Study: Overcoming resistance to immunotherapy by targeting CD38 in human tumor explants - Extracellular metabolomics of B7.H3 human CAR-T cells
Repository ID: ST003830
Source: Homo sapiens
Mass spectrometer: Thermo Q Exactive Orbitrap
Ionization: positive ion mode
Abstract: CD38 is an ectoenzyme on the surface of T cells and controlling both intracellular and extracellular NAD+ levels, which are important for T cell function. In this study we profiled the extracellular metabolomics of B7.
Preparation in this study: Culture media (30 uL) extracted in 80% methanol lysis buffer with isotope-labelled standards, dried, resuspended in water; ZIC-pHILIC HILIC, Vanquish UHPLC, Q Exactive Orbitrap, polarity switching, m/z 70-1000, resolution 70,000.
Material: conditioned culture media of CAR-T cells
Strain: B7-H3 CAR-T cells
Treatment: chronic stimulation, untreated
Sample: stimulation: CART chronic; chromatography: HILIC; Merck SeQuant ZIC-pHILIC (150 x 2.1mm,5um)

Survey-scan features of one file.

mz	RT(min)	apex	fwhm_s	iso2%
87.094	5.94	1.5e6	14	-
132.112	5.94	1.2e6	21	-
223.165	5.94	6.6e5	14	-
118.080	5.96	1.9e6	16	-
176.066	5.96	1.7e6	22	-
176.140	5.96	7.9e5	15	-
416.261	5.96	5.6e5	10	-
203.055	5.96	5.3e5	33	-
132.143	5.98	2.4e6	7	-
118.079	5.98	1.2e6	7	-
329.142	5.98	6.6e5	14	-
276.090	5.98	3.3e5	10	-
132.084	6.00	1.4e6	17	-
118.072	6.00	1.0e6	13	-
118.094	6.00	8.6e5	9	-
118.076	6.00	6.2e5	15	-
200.201	6.00	3.3e5	25	-
132.109	6.01	2.9e6	21	-
118.092	6.01	2.2e6	18	-
134.109	6.01	1.9e6	14	-
82.065	6.01	8.5e5	18	-
118.100	6.01	7.8e5	17	-
288.192	6.01	6.0e5	18	-
216.058	6.01	4.8e5	10	-
119.084	6.05	2.9e6	17	-
231.098	6.05	2.3e6	17	-
132.062	6.05	2.2e6	14	-
217.082	6.05	8.8e5	16	-
185.165	6.05	3.8e5	37	-
354.120	6.05	3.0e5	16	-
86.100	6.07	1.7e6	11	-
156.042	6.07	9.0e5	23	-
115.076	6.07	6.8e5	26	-
140.068	6.09	2.8e6	28	-
118.066	6.09	1.3e6	6	-
132.114	6.09	1.1e6	18	-
80.050	6.09	1.1e6	21	-
118.095	6.09	1.0e6	9	-
291.203	6.09	5.3e5	11	-
257.147	6.11	2.2e6	15	-
